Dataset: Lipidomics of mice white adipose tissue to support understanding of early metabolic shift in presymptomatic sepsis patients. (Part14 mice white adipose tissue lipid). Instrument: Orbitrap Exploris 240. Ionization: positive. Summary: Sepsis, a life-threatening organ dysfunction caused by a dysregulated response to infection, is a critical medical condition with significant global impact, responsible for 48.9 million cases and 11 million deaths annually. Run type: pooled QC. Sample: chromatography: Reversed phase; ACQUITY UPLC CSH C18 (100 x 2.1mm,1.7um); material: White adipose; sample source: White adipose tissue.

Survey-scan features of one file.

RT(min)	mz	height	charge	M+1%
9.31	1194.819	9.2e5	1	86
9.33	820.205	8.5e5	1	75
9.33	953.303	7.3e5	1	81
9.33	1215.747	6.0e5	-	-
9.35	730.574	1.7e6	1	39
9.35	654.211	1.2e6	1	58
9.35	561.449	7.5e5	1	47
9.35	556.494	5.4e5	-	-
9.36	760.238	2.4e6	1	66
9.37	890.280	7.1e5	-	-
9.40	706.573	1.1e6	1	52
9.40	742.540	7.6e5	-	-
9.40	1196.824	5.8e5	-	-
9.41	834.219	6.1e6	1	80
9.41	700.528	6.0e6	1	47
9.41	916.548	8.7e5	-	-
9.41	891.281	7.3e5	-	-
9.41	1201.825	7.0e5	-	-
9.41	763.236	6.8e5	-	-
9.42	1105.170	6.1e6	-	-
9.42	757.621	1.9e6	1	54
9.42	783.067	1.8e6	1	21
9.42	772.582	1.4e6	-	-
9.42	1152.866	1.1e6	-	-
9.42	986.234	9.9e5	-	-
9.42	920.562	6.7e5	-	-
9.42	727.546	5.9e5	-	-
9.42	1077.287	5.8e5	-	-
9.43	1108.167	2.5e6	1	61
9.43	1159.348	1.4e6	2	92
9.43	1075.290	9.9e5	-	-
9.43	1193.845	8.6e5	2	84
9.43	817.069	8.0e5	-	-
9.43	743.543	5.9e5	-	-
9.44	771.576	2.4e6	2	96
9.44	779.559	2.0e6	2	118
9.44	399.770	1.7e6	-	-
9.44	1162.355	1.1e6	2	110
9.44	687.497	9.4e5	-	-
9.44	851.558	9.0e5	-	-
9.44	819.635	8.8e5	-	-
9.44	1460.105	7.5e5	-	-
9.44	1149.308	6.6e5	-	-
9.44	1223.828	6.6e5	2	145
9.44	1167.834	6.1e5	-	-
9.45	1185.350	1.3e6	2	170
9.45	730.539	9.7e5	-	-
9.45	987.546	8.1e5	-	-
9.46	1104.171	6.7e6	-	-
9.46	682.542	3.1e6	-	-
9.46	844.536	2.2e6	1	52
9.46	1151.363	1.4e6	2	123
9.46	798.596	7.1e5	-	-
9.46	818.639	7.0e5	-	-
9.46	840.528	6.6e5	-	-
9.46	987.234	6.4e5	-	-
9.47	1106.170	6.1e6	-	-
9.47	893.213	3.2e6	-	-
9.47	865.267	2.2e6	-	-
9.47	850.555	1.3e6	-	-
9.47	984.238	1.2e6	1	88
9.47	919.558	1.1e6	-	-
9.47	400.271	9.3e5	-	-
9.47	1110.165	8.5e5	-	-
9.47	944.539	6.8e5	-	-
9.47	765.598	6.3e5	-	-
9.48	760.467	2.4e6	-	-
9.48	758.570	1.6e6	-	-
9.48	833.672	1.3e6	1	61
9.48	1074.286	1.0e6	-	-
9.48	814.053	8.5e5	-	-
9.48	285.010	8.0e5	-	-
9.48	803.255	7.5e5	-	-
9.49	203.086	2.3e6	-	-
9.49	683.544	1.6e6	-	-
9.49	449.435	9.7e5	-	-
9.49	1076.285	9.2e5	-	-
9.49	204.573	8.2e5	-	-
9.49	912.527	7.7e5	-	-
9.49	503.107	7.1e5	-	-
9.49	984.247	6.1e5	-	-
9.50	299.062	2.7e6	1	30
9.50	803.163	1.9e6	1	53
9.50	359.028	1.4e6	-	-
9.50	429.089	9.4e5	-	-
9.50	821.379	9.0e5	-	-
9.50	908.240	8.6e5	-	-
9.50	227.449	7.3e5	-	-
9.50	758.222	5.9e5	-	-
9.52	860.329	3.2e6	1	78
9.52	801.161	2.8e6	-	-
9.52	866.267	2.1e6	1	53
9.52	931.253	1.4e6	-	-
9.52	863.323	1.1e6	1	64
9.52	445.120	1.0e6	-	-
9.52	752.559	7.3e5	-	-
9.52	832.293	7.2e5	-	-
9.52	738.543	7.2e5	-	-
9.52	204.823	6.2e5	-	-
9.52	204.567	5.8e5	-	-
9.53	741.194	4.9e6	1	60
9.53	891.211	4.5e6	1	77
9.53	819.178	3.3e6	1	64
9.53	864.265	2.9e6	-	-
9.53	819.199	2.5e6	-	-
9.53	970.294	1.9e6	1	55
9.53	839.211	1.2e6	1	84
9.53	947.180	1.1e6	-	-
9.53	909.231	1.1e6	-	-
9.53	703.469	9.1e5	1	62
9.53	821.198	8.0e5	-	-
9.53	911.222	7.8e5	-	-
9.53	1063.215	6.8e5	-	-
9.54	982.311	5.2e6	1	80
9.54	355.070	1.6e6	-	-
9.54	949.179	1.3e6	1	62
9.54	859.306	9.4e5	-	-
9.54	649.422	8.9e5	1	62
9.54	489.428	7.6e5	-	-
9.54	633.449	7.0e5	-	-
9.55	874.343	4.1e6	1	77
9.55	802.162	2.2e6	-	-
9.55	968.295	1.8e6	-	-
9.55	948.178	1.2e6	-	-
9.55	224.128	1.1e6	-	-
9.55	629.497	1.0e6	-	-
9.55	845.292	1.0e6	-	-
9.55	268.978	6.3e5	-	-
9.56	1001.269	4.7e6	-	-
9.56	954.282	4.2e6	1	89
9.56	1000.268	4.1e6	-	-
9.56	1003.263	2.2e6	1	52
9.56	931.198	1.2e6	1	93
9.56	910.225	1.0e6	-	-
9.56	851.309	9.5e5	-	-
9.57	969.298	1.9e6	-	-
9.57	1056.331	8.5e5	1	78
9.57	972.293	7.0e5	-	-
9.57	894.301	5.7e5	-	-
9.58	628.494	1.8e6	-	-
9.58	556.530	1.2e6	1	33
9.58	1102.265	1.0e6	-	-
9.59	1046.203	3.7e6	1	61
9.60	1002.266	3.6e6	-	-
9.60	936.305	1.7e6	1	77
9.60	1029.172	1.5e6	1	98
9.60	875.182	6.0e5	1	77
9.60	1005.265	5.9e5	-	-
9.61	939.303	6.6e5	-	-
9.62	1103.265	6.6e5	1	71
9.64	1028.173	1.4e6	-	-
9.64	1100.268	1.2e6	1	92
9.66	560.502	5.0e6	1	36
9.66	611.608	2.7e6	1	45
9.66	583.513	1.3e6	1	31
9.66	1031.171	8.1e5	1	72
9.66	658.540	6.2e5	-	-
9.67	726.542	1.3e6	-	-
9.67	576.475	1.2e6	1	39
9.67	768.554	1.2e6	1	64
9.67	1124.975	6.8e5	1	76
9.67	1098.012	5.6e5	1	75
9.68	587.465	2.3e6	1	41
9.68	794.606	8.6e5	1	53
9.68	1005.247	6.7e5	1	56
9.69	603.439	1.5e6	1	47
9.70	790.560	2.3e6	1	50
9.70	1132.202	1.4e6	1	87
9.71	1161.233	2.2e6	1	98
9.71	848.557	1.3e6	1	55
9.71	727.547	7.9e5	-	-
9.72	832.582	5.7e6	1	57
9.72	770.606	7.6e5	1	52
9.72	1146.215	7.3e5	1	85
9.72	824.556	6.7e5	-	-
9.73	808.583	3.1e6	1	53
9.73	894.555	7.0e5	1	48
9.73	981.335	6.8e5	-	-
9.73	814.534	5.9e5	1	58
9.74	928.267	3.1e6	1	41
9.74	1160.232	2.0e6	-	-
9.74	907.242	7.5e5	1	92
9.74	1136.196	5.8e5	-	-
9.81	920.203	2.5e6	1	83
9.81	862.253	1.1e6	1	74
9.81	909.202	1.0e6	-	-
9.81	910.205	1.0e6	-	-
9.81	908.198	7.6e5	-	-
9.81	1196.219	6.7e5	1	71
9.82	878.161	3.2e6	1	79
9.83	915.116	6.5e6	1	83
9.83	877.160	3.4e6	-	-
9.83	881.161	8.4e5	-	-
9.83	895.095	7.6e5	1	78
9.83	1194.219	5.8e5	1	100
9.84	901.135	3.4e6	1	53
9.84	900.141	3.2e6	-	-
9.84	895.300	8.0e5	1	89
9.85	836.616	4.7e6	1	55
9.85	899.140	3.2e6	-	-
